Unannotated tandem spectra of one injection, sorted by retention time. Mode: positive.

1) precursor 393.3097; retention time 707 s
110.0582/1 110.9766/1
111.0270/2 121.0820/2
226.2151/16 227.2179/4
250.2575/2 281.1105/2
282.2797/5 393.3074/100

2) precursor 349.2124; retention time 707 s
156.9382/5 178.9761/5
204.9325/5 224.0746/5
309.2163/48 310.2203/6
326.2267/5 327.2257/10
328.2355/6 349.2101/100

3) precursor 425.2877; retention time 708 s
163.9433/6 221.1087/6
249.1317/6 260.0195/5
281.1906/6 313.1600/8
343.1888/6 350.6766/6
423.3650/13 425.2854/100

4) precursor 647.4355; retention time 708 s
343.1906/100 344.1919/21
361.2003/20 363.2253/14
507.4751/54 508.4860/16
644.0131/22 644.5163/14
645.4413/16 647.4266/22

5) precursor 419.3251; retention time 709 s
145.1022/54 147.1192/53
149.0567/50 208.8831/55
254.2427/83 344.2072/49
349.2107/57 412.2146/50
417.2735/100 417.3662/50

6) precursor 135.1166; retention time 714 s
105.0698/27 106.0658/26
107.0826/31 120.0813/39
121.0874/100 122.0928/28

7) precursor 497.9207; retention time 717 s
202.1532/23 334.2603/21
340.7781/100 341.2814/79
342.2879/21 348.3095/32
349.7842/29 366.2651/35
367.2646/25 384.2743/38

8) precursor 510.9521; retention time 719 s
310.3132/15 328.3243/33
347.2952/63 347.7936/22
348.2915/16 356.2983/34
366.2655/20 369.2107/27
384.2762/30 510.9496/100

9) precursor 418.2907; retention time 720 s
100.0775/4 193.1389/5
255.2475/5 257.2226/5
331.2174/5 350.3027/100
351.3041/14 352.3047/9
370.2067/7 383.3240/5

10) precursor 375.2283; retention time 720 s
169.1079/15 172.1188/17
204.0869/59 205.0924/24
206.0841/100 207.0886/23
246.0910/16 349.0054/15
373.2151/15 375.2246/72

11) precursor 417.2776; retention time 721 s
107.0867/9 350.3017/99
351.3072/16 352.2065/9
352.8716/9 367.8123/11
391.3432/9 398.3447/9
399.3197/10 417.2756/100

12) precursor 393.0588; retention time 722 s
116.0531/21 172.1154/100
173.1180/11 174.1103/5
188.9684/7 204.0871/14
350.3032/7 393.0540/79

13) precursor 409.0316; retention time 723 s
116.0532/10 117.0517/13
172.1151/100 173.1169/16
173.1379/9 175.1259/11
178.1306/9 184.0698/9
204.0861/40 407.2796/13

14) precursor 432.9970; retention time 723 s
116.0521/20 136.0714/8
158.1048/8 172.1121/33
204.0850/10 226.9591/7
393.0569/100 394.0598/22
395.0494/11 411.0570/9

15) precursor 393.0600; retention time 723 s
116.0529/19 172.1153/100
173.1177/10 174.1123/4
188.9671/6 204.0871/17
393.0553/58

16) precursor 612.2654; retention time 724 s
116.0522/26 118.0486/15
172.1148/100 173.1187/13
174.1093/15 204.0885/18
236.0559/26 238.0526/17
258.2000/12 610.3903/12

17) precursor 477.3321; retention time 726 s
107.0505/26 149.0616/26
299.1322/16 419.3388/17
434.9880/45 435.2833/33
457.2922/18 459.3345/19
475.3197/85 477.3369/100

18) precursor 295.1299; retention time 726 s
150.0261/14 158.9668/16
163.0311/14 163.1486/12
183.0059/13 205.0807/19
247.2393/13 265.2514/15
293.2058/13 295.1296/100

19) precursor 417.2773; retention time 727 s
119.0859/21 247.1661/16
328.2897/15 350.2817/17
351.2769/16 351.3115/16
353.1781/15 399.2905/20
414.2982/16 417.2740/100

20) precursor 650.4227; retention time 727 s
150.1277/19 322.2718/24
350.2979/16 351.2993/14
364.2787/16 507.4730/25
611.4394/15 648.4276/28
648.4462/20 650.4186/100

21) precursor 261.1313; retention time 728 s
106.0409/7 137.1320/7
164.0911/7 198.0763/6
216.1504/6 217.0965/9
217.1669/8 218.1270/10
259.2370/7 261.1309/100

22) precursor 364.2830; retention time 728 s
157.1389/13 172.1128/18
173.1188/24 304.1335/8
323.2249/8 325.2231/11
345.2602/9 347.1635/8
362.2422/12 364.2821/100

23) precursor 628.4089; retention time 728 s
135.0055/8 328.3182/10
337.2653/13 343.2246/10
354.6569/9 448.8298/9
473.1092/12 625.4996/10
626.9078/9 628.4052/100

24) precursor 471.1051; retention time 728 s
172.1158/36 191.1055/15
270.2299/15 315.2104/16
451.3142/19 453.3294/18
455.3761/14 468.4471/22
469.3229/31 471.1046/100

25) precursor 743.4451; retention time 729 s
116.0527/14 172.1155/45
173.1189/6 383.2163/100
384.2183/20 385.2126/6

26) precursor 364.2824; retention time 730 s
118.0464/26 156.1372/36
157.1398/37 172.1129/64
173.1183/100 174.1090/76
175.1071/24 234.0838/43
338.2076/35 364.2840/55

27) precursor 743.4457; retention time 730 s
116.0519/23 172.1152/66
173.1167/9 184.0718/17
335.2679/5 350.3013/4
383.2151/100 384.2170/17
385.2145/9 743.4372/5

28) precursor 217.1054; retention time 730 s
168.1103/8 172.0946/7
178.1119/8 181.1152/7
186.1230/8 187.1127/8
189.9875/8 194.1223/16
195.1268/7 217.1050/100

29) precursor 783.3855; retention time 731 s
156.1376/19 172.1179/18
184.0726/100 335.2531/15
423.1547/22 469.3329/10
471.1144/11 473.3027/12
475.3190/10 783.3844/30

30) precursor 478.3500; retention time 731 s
172.1129/28 249.9334/23
335.2512/26 435.2845/35
439.1316/50 440.1328/24
441.1239/29 475.3172/47
476.3224/28 478.3481/100

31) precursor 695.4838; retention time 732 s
116.0531/19 172.1141/57
173.1167/10 174.1070/6
335.2524/32 336.2613/9
383.2153/100 384.2153/24
385.2121/20 386.2099/5

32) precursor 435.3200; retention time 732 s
105.0697/14 157.1028/13
172.1182/21 293.1901/13
339.2078/12 397.2014/13
397.2453/26 403.2574/13
433.3240/14 435.3157/100

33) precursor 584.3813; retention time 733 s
156.1405/6 270.9742/10
282.2794/44 283.2817/11
300.2880/27 301.2917/7
335.2526/8 564.5329/28
565.5342/23 584.3830/100

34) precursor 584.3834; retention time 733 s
268.2185/8 282.2782/100
283.2786/26 300.2899/16
301.2921/21 542.1742/8
564.5342/38 565.5377/14
582.5421/27 584.3798/92

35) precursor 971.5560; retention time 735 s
333.2763/5 335.2561/100
336.2580/21 337.1016/7
337.2684/7 350.3009/5
399.1995/4 659.2871/28
660.2892/14 971.5704/4

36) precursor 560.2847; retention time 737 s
159.0746/15 196.1125/22
256.2626/70 323.2006/23
494.3249/14 496.3270/14
549.3475/19 558.3464/16
558.4334/100 558.5685/31

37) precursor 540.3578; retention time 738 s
164.1446/8 167.9941/6
274.2885/9 283.2634/6
311.2887/6 313.3017/7
398.3818/6 455.1833/8
477.3318/6 540.3536/100

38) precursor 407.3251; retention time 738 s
135.0022/11 182.0618/22
184.0715/23 264.2684/21
319.2575/16 337.2748/11
353.3163/11 357.0896/11
405.3338/16 407.3210/100

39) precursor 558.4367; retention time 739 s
196.1128/38 256.2626/100
257.2627/16 281.1470/14
324.1951/14 325.2100/11
385.2896/11 541.4324/11
556.4550/14 558.4351/62

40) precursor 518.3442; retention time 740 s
474.2939/8 475.3182/8
476.3270/7 477.3348/20
479.1840/7 479.3468/14
480.3368/7 515.4219/8
516.3503/7 518.3427/100

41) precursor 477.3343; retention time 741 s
116.0525/17 133.1045/13
151.1168/14 172.1163/18
439.1331/61 440.1266/22
474.3061/12 475.1039/12
475.3196/100 477.3301/100

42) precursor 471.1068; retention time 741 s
116.0538/14 172.1142/28
188.0405/11 305.1442/12
409.3103/13 435.3228/12
451.4561/11 454.3437/14
469.3284/31 471.1037/100

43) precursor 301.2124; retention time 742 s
127.1534/12 131.1031/12
161.1043/13 239.2315/12
257.2480/15 258.2521/67
259.2551/12 261.1408/12
275.2544/21 301.2090/100

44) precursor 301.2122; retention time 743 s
103.0780/13 121.0974/14
131.0872/12 172.1113/19
203.1133/12 257.2471/12
258.2486/39 259.2468/12
276.2589/13 301.2089/100

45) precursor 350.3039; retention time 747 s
95.0727/7 167.9867/12
184.0731/100 185.0782/12
224.1706/12 264.2679/28
265.2738/11 307.2885/10
309.2152/8 350.3019/36

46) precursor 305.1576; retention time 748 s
146.1072/12 177.1625/10
220.9345/10 285.2228/19
287.2301/10 291.1220/11
303.1802/9 303.2218/10
303.2634/10 305.1547/100

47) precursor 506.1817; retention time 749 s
222.1787/7 306.2862/9
311.1221/7 412.8256/8
440.3206/7 464.1312/9
489.3016/8 504.2023/8
504.4587/9 506.1786/100

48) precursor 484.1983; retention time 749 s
116.0523/23 342.0986/18
396.1443/45 398.1631/19
424.1394/100 425.1391/30
440.1338/27 441.1305/74
442.1291/25 484.1971/85

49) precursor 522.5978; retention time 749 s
150.1356/7 159.1151/9
270.3163/11 380.2598/8
381.3356/7 382.3350/9
389.2578/8 390.7513/8
479.3499/11 522.5983/100

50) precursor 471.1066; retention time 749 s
116.0500/16 119.0846/12
121.1063/13 127.1170/12
167.0903/14 172.1172/24
174.1162/18 455.3526/13
469.3272/12 471.1055/100

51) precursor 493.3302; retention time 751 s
184.0694/15 270.3156/18
311.3050/17 450.3122/12
476.3150/10 490.3130/12
490.3478/12 490.4371/19
491.3113/20 493.3279/100

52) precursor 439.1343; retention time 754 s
116.0544/29 172.1158/69
173.1209/14 310.3127/49
311.3227/15 399.1927/100
401.1909/24 437.1709/17
437.3415/29 439.1285/15

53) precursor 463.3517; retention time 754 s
116.0539/13 172.1168/29
245.2244/11 311.2769/10
380.3146/10 399.1895/31
423.3029/11 445.3090/15
447.3440/10 463.3490/100

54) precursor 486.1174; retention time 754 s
108.0805/10 142.0672/10
172.1141/17 246.0405/11
263.0721/12 287.1563/15
319.1299/100 320.1347/51
321.1271/19 486.1180/19

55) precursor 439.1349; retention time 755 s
135.1169/11 172.1149/49
173.1215/14 310.3039/18
399.1918/100 400.1958/24
436.3987/13 437.3009/12
437.3946/21 439.1289/17

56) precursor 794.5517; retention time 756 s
146.9810/30 172.1150/64
184.0733/35 415.1671/100
416.1709/26 417.1572/23
418.1567/22 542.4924/29
725.5524/56 794.5543/25

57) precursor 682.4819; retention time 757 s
116.0536/29 172.1156/54
173.1190/10 174.1112/6
382.3081/5 399.1938/100
400.1979/37 401.1934/18
402.1921/7 680.6189/5

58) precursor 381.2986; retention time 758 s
109.1012/9 117.0628/12
155.0397/9 158.9748/10
166.0836/10 175.1106/9
216.0458/9 216.1452/12
266.1113/9 381.2965/100

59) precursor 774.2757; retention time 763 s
172.1142/45 184.0746/100
352.1062/27 365.3069/36
447.3534/54 455.1305/94
457.1257/38 458.1276/28
471.1006/26 588.1660/25

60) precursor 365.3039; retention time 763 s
131.0827/5 145.1056/8
147.1138/5 150.0205/4
159.1156/8 161.1368/6
184.8817/4 226.9563/4
273.2623/4 365.3016/100

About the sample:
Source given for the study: mixed oral bacterial isolates
Acquired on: maXis
Material: biofilm extract
Data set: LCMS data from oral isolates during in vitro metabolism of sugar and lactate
